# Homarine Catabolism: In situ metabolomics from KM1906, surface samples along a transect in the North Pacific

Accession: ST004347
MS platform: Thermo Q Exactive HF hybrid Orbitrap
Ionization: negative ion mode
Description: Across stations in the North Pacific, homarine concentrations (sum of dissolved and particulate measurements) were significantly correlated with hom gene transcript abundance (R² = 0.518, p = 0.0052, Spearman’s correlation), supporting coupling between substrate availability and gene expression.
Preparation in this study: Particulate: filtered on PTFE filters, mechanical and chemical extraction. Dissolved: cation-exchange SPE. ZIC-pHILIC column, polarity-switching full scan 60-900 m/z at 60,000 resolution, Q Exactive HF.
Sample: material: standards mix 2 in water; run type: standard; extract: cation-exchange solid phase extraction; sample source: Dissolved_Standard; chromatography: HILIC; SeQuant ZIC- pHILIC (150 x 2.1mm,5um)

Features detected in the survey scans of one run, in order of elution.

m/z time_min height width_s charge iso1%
454.044 7.62 1.1e5 9 - -
227.019 7.64 1.4e5 15 - -
106.980 7.65 3.2e5 15 - -
144.957 7.65 1.6e5 21 - -
186.965 7.65 1.2e5 20 - -
300.953 7.65 9.1e4 6 - -
299.956 7.67 9.2e4 25 - -
162.959 7.68 6.6e4 5 - -
79.956 7.70 3.3e5 20 - -
68.013 7.70 1.7e5 14 - -
125.990 7.73 2.2e5 19 - -
92.024 7.73 1.9e5 15 - -
212.017 7.73 1.6e5 29 - -
82.029 7.73 1.5e5 13 - -
115.003 7.73 6.3e4 5 - -
118.040 7.74 2.4e5 9 - -
131.035 7.74 2.4e5 5 - -
133.051 7.74 2.3e5 5 - -
393.072 7.74 2.0e5 16 - -
105.045 7.74 1.6e5 8 - -
204.088 7.74 1.2e5 20 - -
319.988 7.74 7.9e4 9 - -
376.934 7.76 2.6e5 20 - -
437.036 7.76 1.1e5 9 - -
103.095 7.77 9.6e4 9 - -
252.938 7.77 8.9e4 8 - -
105.043 7.79 2.6e5 19 - -
212.240 7.79 2.3e5 15 - -
415.054 7.79 1.6e5 17 - -
171.138 7.80 1.1e5 33 - -
93.017 7.80 7.1e4 9 - -
289.056 7.82 2.5e5 22 - -
440.085 7.85 1.1e5 10 - -
215.083 7.85 8.3e4 6 - -
91.029 7.87 2.5e5 7 - -
171.067 7.87 1.1e5 11 - -
87.008 7.87 9.0e4 39 - -
167.057 7.87 8.0e4 8 - -
128.034 7.88 1.1e5 17 - -
395.020 7.88 7.5e4 8 - -
269.078 7.88 5.8e4 6 - -
114.933 7.90 8.8e4 16 - -
209.968 7.90 8.1e4 22 - -
168.049 7.91 6.4e4 15 - -
351.056 7.93 1.4e5 20 - -
212.019 7.93 1.3e5 14 - -
165.019 7.93 9.3e4 18 - -
276.047 7.94 7.5e4 10 - -
111.055 7.94 5.6e4 5 - -
202.072 7.96 1.9e5 20 - -
68.013 7.96 1.7e5 5 - -
585.215 7.96 1.2e5 16 - -
227.021 7.96 1.2e5 28 - -
138.066 7.96 7.9e4 11 - -
136.990 7.96 6.7e4 6 - -
115.003 7.96 6.0e4 5 - -
466.069 7.97 3.3e5 23 1 22
560.184 7.97 1.1e5 11 - -
166.957 7.97 7.9e4 23 - -
336.068 7.97 7.8e4 14 - -
249.970 7.97 7.6e4 5 - -
206.163 7.97 6.6e4 7 - -
131.034 7.97 5.7e4 5 - -
289.093 8.00 2.5e5 18 - -
77.968 8.00 7.4e4 6 - -
61.001 8.02 2.5e5 9 - -
142.050 8.02 2.2e5 22 - -
114.935 8.02 7.3e4 11 - -
102.055 8.05 1.3e5 101 - -
228.932 8.05 1.1e5 41 - -
254.065 8.05 7.0e4 19 - -
118.926 8.05 6.4e4 6 - -
607.196 8.05 6.1e4 8 - -
124.018 8.05 5.7e4 6 - -
94.037 8.05 4.8e4 8 - -
376.061 8.06 5.7e4 6 - -
310.902 8.09 1.2e5 26 - -
234.932 8.09 9.5e4 12 - -
314.086 8.11 2.4e5 18 - -
195.906 8.11 1.3e5 37 - -
212.240 8.14 2.2e5 9 - -
112.998 8.14 1.9e5 21 - -
283.638 8.14 1.2e5 372 - -
135.035 8.14 1.0e5 86 - -
167.057 8.14 8.1e4 38 - -
132.056 8.16 2.9e5 6 - -
212.132 8.16 2.1e5 49 - -
513.194 8.16 1.9e5 10 - -
82.029 8.16 1.9e5 5 - -
98.024 8.16 1.6e5 15 - -
82.040 8.16 1.5e5 5 - -
136.051 8.16 1.2e5 10 - -
111.055 8.16 1.1e5 10 - -
68.013 8.16 1.1e5 13 - -
82.960 8.16 9.6e4 26 - -
94.029 8.16 9.4e4 8 - -
148.051 8.16 9.3e4 14 - -
61.970 8.16 9.2e4 5 - -
272.884 8.16 8.7e4 19 - -
134.035 8.16 8.4e4 17 - -
171.067 8.16 7.0e4 8 - -
100.970 8.16 6.6e4 9 - -
62.970 8.16 6.5e4 6 - -
92.024 8.17 1.8e5 9 - -
105.045 8.17 1.2e5 19 - -
123.055 8.17 1.1e5 9 - -
155.946 8.17 1.0e5 27 - -
112.984 8.17 1.0e5 11 - -
81.045 8.17 8.1e4 9 - -
283.629 8.19 8.7e4 99 - -
91.980 8.20 6.9e4 14 - -
99.925 8.22 6.6e4 5 - -
227.018 8.23 1.3e5 26 - -
170.996 8.23 6.1e4 18 - -
304.053 8.25 2.3e5 21 - -
529.127 8.25 7.8e4 6 - -
485.164 8.25 7.7e4 5 - -
212.019 8.26 1.7e5 8 - -
93.019 8.26 1.1e5 10 - -
234.932 8.26 1.1e5 20 - -
293.176 8.26 8.7e4 5 - -
239.140 8.26 8.1e4 6 - -
188.092 8.26 6.9e4 18 - -
119.034 8.28 2.8e5 21 - -
232.924 8.28 2.7e5 36 - -
256.059 8.28 1.9e5 22 - -
156.943 8.28 7.6e4 24 - -
173.957 8.29 2.6e5 38 - -
370.025 8.29 1.2e5 19 - -
507.146 8.29 1.2e5 7 - -
146.097 8.29 9.0e4 24 - -
100.039 8.31 3.2e5 20 - -
110.035 8.31 2.1e5 20 - -
326.061 8.31 1.1e5 19 - -
144.975 8.31 9.8e4 27 - -
115.003 8.31 6.7e4 6 - -
220.083 8.32 1.7e5 14 - -
78.966 8.32 7.2e4 11 - -
473.282 8.32 6.0e4 9 - -
204.088 8.34 1.3e5 70 - -
206.163 8.34 8.7e4 17 - -
227.057 8.34 7.9e4 34 - -
145.051 8.35 2.2e5 5 - -
82.029 8.35 1.4e5 7 - -
157.007 8.35 6.9e4 5 - -
156.954 8.35 6.1e4 10 - -
77.968 8.37 8.4e4 39 - -
148.112 8.38 2.1e5 126 - -
151.045 8.38 7.6e4 13 - -
124.019 8.38 4.7e4 6 - -
93.019 8.40 7.3e4 7 - -
212.017 8.41 2.6e5 42 - -
211.278 8.41 1.9e5 43 - -
63.961 8.41 7.7e4 15 - -
99.925 8.43 5.6e4 6 - -
61.001 8.44 3.5e5 13 - -
107.035 8.44 3.3e5 5 - -
172.023 8.44 2.7e5 16 - -
133.015 8.44 1.5e5 21 - -
185.045 8.44 1.3e5 28 - -
141.055 8.44 8.3e4 35 - -
168.049 8.44 6.5e4 10 - -
330.861 8.44 6.2e4 7 - -
215.082 8.46 8.6e4 12 - -
146.097 8.46 7.8e4 25 - -
252.884 8.49 2.8e5 13 - -
301.012 8.49 1.5e5 16 - -
129.055 8.50 8.3e4 9 - -
254.882 8.52 2.7e5 19 - -
303.010 8.52 1.5e5 19 - -
82.040 8.56 1.7e5 5 - -
215.082 8.56 6.5e4 11 - -
87.008 8.56 6.1e4 17 - -
159.017 8.58 1.3e5 14 - -
78.966 8.58 7.8e4 5 - -
97.065 8.59 9.3e4 36 - -
235.953 8.59 5.7e4 6 - -
112.984 8.61 9.0e4 30 - -
219.175 8.61 7.0e4 6 - -
145.051 8.62 2.3e5 11 - -
130.040 8.62 1.6e5 9 - -
168.049 8.62 5.9e4 18 - -
142.050 8.64 6.0e4 9 - -
249.970 8.65 7.1e4 12 - -
72.992 8.65 5.3e4 12 - -
268.104 8.67 2.3e5 14 - -
121.051 8.67 1.0e5 18 - -
159.066 8.67 7.8e4 15 - -
111.005 8.67 5.4e4 12 - -
146.024 8.68 4.8e4 13 - -
367.172 8.70 1.8e5 13 - -
100.039 8.70 1.8e5 16 - -
158.081 8.70 8.0e4 14 - -
297.113 8.70 6.0e4 8 - -
63.961 8.70 5.9e4 9 - -
206.103 8.71 1.4e5 17 - -
61.036 8.71 9.5e4 33 - -
74.024 8.71 4.5e4 7 - -
293.176 8.71 4.2e4 8 - -
151.025 8.73 1.2e5 18 - -
